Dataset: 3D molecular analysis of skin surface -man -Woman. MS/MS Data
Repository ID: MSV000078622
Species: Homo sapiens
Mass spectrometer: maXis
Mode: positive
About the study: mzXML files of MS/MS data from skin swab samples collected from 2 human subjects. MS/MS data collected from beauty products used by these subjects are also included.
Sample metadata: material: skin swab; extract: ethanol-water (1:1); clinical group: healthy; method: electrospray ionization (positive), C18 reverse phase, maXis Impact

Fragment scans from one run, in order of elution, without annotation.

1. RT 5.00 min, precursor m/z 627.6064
[119.085,98.3]
[137.064,86.4]
[161.099,89.9]
[221.140,79.7]
[263.252,81.4]
[318.205,78.0]
[318.298,81.4]
[335.225,86.4]
[339.214,86.4]
[343.202,96.6]
[363.218,78.0]
[367.245,81.4]
[439.233,81.4]
[455.117,93.2]
[467.158,79.7]
[501.142,91.5]
[517.302,79.7]
[531.138,100.0]
[537.015,89.9]
[603.297,94.9]
[625.312,100.0]
[625.353,100.0]

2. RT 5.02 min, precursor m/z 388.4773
[105.068,65.0]
[120.053,77.2]
[129.145,89.5]
[130.139,87.7]
[204.117,63.2]
[212.239,80.7]
[233.150,89.5]
[259.152,77.2]
[275.112,47.4]
[309.198,54.4]
[313.231,68.4]
[316.267,59.7]
[317.198,79.0]
[333.238,70.2]
[340.153,100.0]
[341.137,87.7]
[341.233,89.5]
[353.272,96.5]
[369.224,68.4]
[369.273,70.2]
[371.218,42.1]
[375.220,89.5]

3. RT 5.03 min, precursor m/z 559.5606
[152.111,55.8]
[181.016,48.8]
[191.103,53.5]
[202.990,65.1]
[226.930,47.7]
[227.130,83.7]
[228.172,65.1]
[241.129,53.5]
[243.060,47.7]
[269.135,47.7]
[348.015,47.7]
[375.197,51.2]
[385.223,53.5]
[450.194,51.2]
[467.262,66.3]
[497.239,55.8]
[511.085,72.1]
[532.786,58.2]
[539.282,50.0]
[541.302,48.8]
[557.279,48.8]
[557.345,100.0]

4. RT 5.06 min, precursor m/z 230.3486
[106.959,4.9]
[127.109,5.6]
[140.942,4.6]
[145.924,5.3]
[148.021,6.2]
[151.038,4.3]
[156.177,5.8]
[172.088,4.6]
[176.913,4.0]
[181.946,4.0]
[197.088,5.0]
[201.241,5.2]
[212.241,8.6]
[217.277,4.7]
[224.079,5.7]
[225.194,4.4]
[228.169,4.0]
[228.268,100.0]

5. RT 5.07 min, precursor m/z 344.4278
[115.087,57.8]
[134.103,44.6]
[153.052,48.2]
[160.003,38.5]
[162.019,65.0]
[171.097,60.2]
[175.166,69.9]
[183.171,53.0]
[188.119,56.6]
[211.147,36.1]
[238.303,32.5]
[240.230,100.0]
[260.178,36.1]
[265.219,43.4]
[266.156,63.8]
[281.178,65.0]
[285.220,60.2]
[291.165,51.8]
[328.319,61.4]
[341.659,62.6]
[342.200,48.2]
[342.678,69.9]

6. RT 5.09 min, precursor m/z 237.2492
[129.156,17.2]
[131.008,74.1]
[150.864,8.6]
[173.126,74.1]
[175.108,63.8]
[179.110,77.6]
[189.096,100.0]
[193.134,60.3]
[193.975,94.8]
[194.186,75.9]
[211.200,67.2]
[214.113,70.7]
[215.119,93.1]
[217.111,86.2]
[235.129,58.6]
[235.166,89.7]

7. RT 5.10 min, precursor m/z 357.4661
[106.079,66.7]
[111.947,66.7]
[140.114,59.1]
[163.078,65.2]
[165.962,90.9]
[169.123,66.7]
[194.131,72.7]
[262.105,75.8]
[295.140,100.0]
[301.207,53.0]
[303.192,60.6]
[315.274,62.1]
[319.190,74.3]
[319.678,80.3]
[320.151,56.0]
[321.206,75.8]
[329.164,62.1]
[339.336,54.6]
[340.859,57.6]
[355.179,77.3]
[355.209,57.6]
[355.674,75.8]

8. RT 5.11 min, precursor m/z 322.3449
[77.049,15.7]
[97.010,9.9]
[98.985,18.6]
[101.909,17.0]
[140.036,100.0]
[141.045,18.3]
[143.081,17.3]
[145.047,20.2]
[193.117,14.7]
[217.073,14.4]
[219.100,14.7]
[221.114,16.7]
[240.234,11.2]
[263.124,11.2]
[264.954,14.1]
[265.168,11.9]
[283.352,13.8]
[289.175,13.1]
[295.149,12.2]
[303.178,15.4]
[307.193,14.4]
[320.186,28.9]

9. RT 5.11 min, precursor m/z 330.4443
[105.030,34.9]
[149.067,37.7]
[168.996,45.3]
[169.042,48.1]
[193.092,42.5]
[208.950,36.8]
[215.127,43.4]
[217.125,39.6]
[226.014,46.2]
[248.203,35.8]
[264.261,46.2]
[265.220,48.1]
[270.211,36.8]
[273.005,36.8]
[273.136,43.4]
[287.190,45.3]
[292.196,41.5]
[294.277,100.0]
[295.280,65.1]
[312.283,37.7]
[313.299,35.8]
[328.179,38.7]

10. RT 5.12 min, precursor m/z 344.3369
[119.072,62.0]
[123.010,56.4]
[139.113,53.5]
[149.957,69.0]
[153.038,64.8]
[162.020,100.0]
[165.061,87.3]
[171.100,56.4]
[173.047,62.0]
[178.057,56.4]
[187.139,57.7]
[218.165,69.0]
[240.224,57.7]
[241.245,74.6]
[273.251,67.6]
[287.082,54.9]
[301.131,59.1]
[303.157,71.8]
[305.192,81.7]
[329.189,77.5]
[338.186,81.7]
[342.304,56.4]

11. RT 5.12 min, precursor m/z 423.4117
[125.091,32.4]
[152.028,35.2]
[187.109,35.9]
[197.131,31.7]
[212.117,37.2]
[227.056,32.4]
[253.146,36.6]
[276.101,32.4]
[283.155,32.4]
[287.119,32.4]
[289.948,40.0]
[332.044,32.4]
[335.235,35.2]
[341.119,36.6]
[353.093,31.7]
[366.179,35.9]
[379.167,33.1]
[405.267,32.4]
[407.280,35.9]
[415.785,31.0]
[421.256,100.0]
[421.286,35.9]

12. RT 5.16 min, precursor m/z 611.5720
[132.111,73.0]
[135.089,71.5]
[157.089,76.2]
[217.099,60.3]
[223.124,71.5]
[239.076,69.9]
[264.216,73.0]
[284.952,76.2]
[294.274,69.9]
[298.292,74.6]
[310.277,65.1]
[373.200,65.1]
[384.244,69.9]
[437.216,65.1]
[451.234,79.4]
[459.258,68.3]
[577.329,85.8]
[592.352,61.9]
[592.672,76.2]
[595.368,61.9]
[608.338,66.7]
[609.356,100.0]

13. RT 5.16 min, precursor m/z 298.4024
[78.107,9.9]
[107.050,11.5]
[109.101,8.0]
[115.098,7.8]
[128.064,8.9]
[155.098,9.6]
[163.106,9.4]
[164.150,8.1]
[191.016,9.6]
[215.087,8.5]
[250.251,7.6]
[250.283,9.7]
[251.263,8.3]
[262.254,12.7]
[263.127,9.2]
[275.261,9.7]
[278.224,8.1]
[280.225,8.7]
[280.263,100.0]
[281.223,11.0]
[281.265,15.0]
[282.262,9.0]

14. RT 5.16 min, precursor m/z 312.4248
[111.023,46.0]
[120.143,42.5]
[135.043,30.1]
[139.009,32.7]
[165.054,38.1]
[175.029,35.4]
[183.013,31.0]
[230.986,48.7]
[251.203,42.5]
[257.065,29.2]
[260.240,29.2]
[261.043,41.6]
[264.271,31.9]
[270.934,38.1]
[276.144,43.4]
[294.287,67.2]
[295.283,100.0]
[297.224,31.0]
[298.263,38.9]
[303.140,39.8]
[310.175,46.0]
[310.203,45.1]

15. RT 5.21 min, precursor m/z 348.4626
[105.858,27.9]
[117.089,51.5]
[130.945,27.2]
[187.131,30.7]
[205.031,23.6]
[227.131,26.4]
[251.121,30.0]
[258.139,32.9]
[260.131,31.4]
[267.090,30.0]
[281.116,27.9]
[289.116,35.0]
[301.183,31.4]
[305.098,32.9]
[306.169,27.9]
[307.260,23.6]
[311.210,31.4]
[312.300,29.3]
[315.204,32.1]
[329.229,26.4]
[330.298,100.0]
[346.147,30.7]

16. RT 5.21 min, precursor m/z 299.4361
[104.053,35.1]
[113.102,26.8]
[117.089,28.0]
[127.938,29.8]
[132.965,39.9]
[180.107,34.5]
[223.110,28.6]
[227.110,23.8]
[239.161,33.9]
[240.111,25.0]
[257.254,53.0]
[261.149,33.9]
[266.131,30.4]
[275.225,26.8]
[279.151,39.9]
[279.211,25.0]
[280.265,56.0]
[281.300,29.2]
[282.277,100.0]
[283.148,28.6]
[297.140,26.8]
[297.252,34.5]

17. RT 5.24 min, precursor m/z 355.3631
[84.051,77.6]
[142.941,64.5]
[147.127,48.7]
[152.999,54.0]
[191.944,52.6]
[209.077,47.4]
[209.111,50.0]
[211.136,50.0]
[235.969,76.3]
[241.071,63.1]
[266.248,55.2]
[271.141,67.1]
[294.285,60.5]
[307.166,44.7]
[309.937,61.8]
[311.300,48.7]
[329.128,46.0]
[336.125,57.9]
[337.246,51.3]
[339.303,52.6]
[353.224,100.0]
[353.299,65.8]

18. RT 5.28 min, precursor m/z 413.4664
[119.085,100.0]
[141.058,60.7]
[197.120,58.3]
[235.209,58.3]
[247.994,56.0]
[259.217,57.2]
[275.018,72.6]
[297.956,50.0]
[307.033,53.6]
[329.067,53.6]
[341.234,52.4]
[347.129,53.6]
[357.159,50.0]
[378.246,77.4]
[389.132,57.2]
[405.195,67.9]
[411.161,52.4]
[411.193,51.2]
[411.231,53.6]
[411.273,78.6]
[411.351,52.4]
[411.706,58.3]

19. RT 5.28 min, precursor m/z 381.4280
[177.131,50.0]
[193.156,68.8]
[196.079,71.9]
[207.182,56.2]
[279.161,51.6]
[282.991,50.0]
[295.197,86.0]
[306.124,79.7]
[320.184,42.2]
[321.246,65.6]
[327.211,56.2]
[337.652,65.6]
[340.151,60.9]
[343.189,54.7]
[345.201,35.9]
[347.274,53.1]
[354.101,59.4]
[363.262,100.0]
[369.210,64.1]
[379.225,73.5]
[379.234,51.6]
[379.276,90.6]

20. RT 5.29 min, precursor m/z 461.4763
[93.066,38.8]
[123.079,43.0]
[130.070,33.9]
[194.972,41.3]
[195.172,46.3]
[198.991,38.0]
[203.856,35.5]
[207.102,38.0]
[227.129,34.7]
[245.139,65.3]
[251.273,33.9]
[273.171,100.0]
[311.175,36.4]
[314.272,40.5]
[329.154,37.2]
[391.305,38.8]
[393.087,49.6]
[398.049,38.8]
[443.255,41.3]
[444.267,38.0]
[459.374,73.5]
[459.754,38.8]

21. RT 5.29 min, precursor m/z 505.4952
[133.087,59.8]
[135.117,52.3]
[147.115,43.0]
[157.090,38.3]
[179.139,42.0]
[193.043,43.9]
[211.056,49.5]
[285.168,43.9]
[321.174,44.9]
[351.186,41.1]
[352.746,44.9]
[357.317,50.5]
[393.307,100.0]
[404.243,40.2]
[423.257,40.2]
[425.208,40.2]
[459.737,39.2]
[472.271,45.8]
[485.272,41.1]
[503.261,66.4]
[503.284,72.9]
[503.292,44.9]

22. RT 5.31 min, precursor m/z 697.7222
[130.997,30.1]
[133.963,34.3]
[134.071,29.4]
[138.028,37.7]
[178.094,32.9]
[227.164,31.5]
[235.133,29.4]
[238.258,35.6]
[264.259,33.6]
[268.256,44.5]
[271.128,32.9]
[284.167,30.8]
[286.272,50.7]
[348.321,37.7]
[437.187,100.0]
[438.198,29.4]
[455.722,31.5]
[509.321,39.7]
[554.346,33.6]
[556.841,41.8]
[564.384,34.3]
[695.399,40.4]

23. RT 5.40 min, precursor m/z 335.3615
[105.070,86.5]
[151.006,52.6]
[155.080,86.5]
[155.106,52.6]
[167.068,57.6]
[179.106,67.8]
[188.021,17.0]
[235.086,57.6]
[237.113,100.0]
[270.884,50.9]
[275.171,76.3]
[275.981,61.0]
[277.146,54.3]
[291.193,49.2]
[294.164,66.1]
[315.189,62.7]
[315.245,74.6]
[318.220,95.0]
[331.725,23.7]
[333.186,62.7]

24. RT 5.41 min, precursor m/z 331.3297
[98.976,60.0]
[100.992,65.0]
[102.073,78.3]
[113.060,76.7]
[133.097,55.0]
[181.050,83.4]
[193.124,78.3]
[202.109,78.3]
[205.113,58.3]
[212.172,100.0]
[236.035,73.3]
[245.028,88.3]
[251.196,70.0]
[268.264,63.3]
[270.285,76.7]
[282.271,71.7]
[311.258,71.7]
[313.224,61.6]
[327.707,95.0]
[329.196,61.6]
[329.261,80.0]
[329.326,76.7]

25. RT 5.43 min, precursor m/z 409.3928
[86.010,42.1]
[132.071,56.6]
[149.129,57.9]
[171.100,54.0]
[173.133,64.5]
[189.161,52.7]
[223.094,57.9]
[236.100,72.4]
[247.126,56.6]
[251.200,69.8]
[258.052,48.7]
[290.172,65.8]
[319.180,55.3]
[320.094,47.4]
[328.136,47.4]
[339.233,61.9]
[351.189,44.8]
[356.226,50.0]
[357.233,43.4]
[370.120,55.3]
[381.165,57.9]
[407.233,100.0]

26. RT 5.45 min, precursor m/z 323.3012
[107.045,32.8]
[131.046,47.2]
[147.079,36.8]
[160.131,48.8]
[161.056,33.6]
[163.154,31.2]
[176.081,30.4]
[188.084,34.4]
[188.125,40.0]
[193.101,36.0]
[198.095,34.4]
[199.116,32.0]
[241.120,34.4]
[253.153,43.2]
[275.067,36.8]
[281.166,36.8]
[292.155,35.2]
[303.206,43.2]
[303.279,31.2]
[306.273,38.4]
[321.107,32.0]
[321.204,100.0]

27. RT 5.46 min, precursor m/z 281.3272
[149.013,47.5]
[223.130,62.5]
[223.198,45.0]
[229.120,73.7]
[243.197,71.2]
[255.021,12.5]
[262.176,66.3]
[263.166,56.2]
[265.177,61.2]
[265.216,48.8]
[279.152,100.0]
[279.188,72.5]

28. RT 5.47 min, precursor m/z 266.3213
[136.984,48.6]
[151.114,90.3]
[162.103,58.4]
[164.803,45.8]
[179.815,50.0]
[181.125,63.9]
[218.088,100.0]
[219.015,83.3]
[220.138,56.9]
[221.030,20.8]
[249.189,58.4]

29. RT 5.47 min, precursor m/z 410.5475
[113.962,65.6]
[128.041,70.5]
[149.056,85.3]
[159.118,83.6]
[167.146,63.9]
[208.108,75.4]
[213.135,78.7]
[220.129,100.0]
[223.094,73.8]
[236.201,67.2]
[250.948,68.9]
[260.249,67.2]
[292.312,68.9]
[293.207,78.7]
[341.142,73.8]
[342.168,93.5]
[349.272,72.1]
[350.332,68.9]
[367.011,90.2]
[375.854,72.1]
[388.218,67.2]
[408.248,65.6]

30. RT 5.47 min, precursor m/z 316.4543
[134.998,30.1]
[136.078,32.3]
[138.976,27.1]
[143.114,34.6]
[149.051,31.6]
[157.089,40.6]
[223.124,48.1]
[229.096,39.1]
[234.102,33.8]
[237.831,39.8]
[263.227,28.6]
[267.128,27.1]
[269.041,34.6]
[273.186,30.8]
[282.295,33.1]
[287.244,44.4]
[297.694,33.1]
[298.014,24.8]
[301.218,100.0]
[301.283,30.1]
[314.169,36.1]
[314.201,35.3]
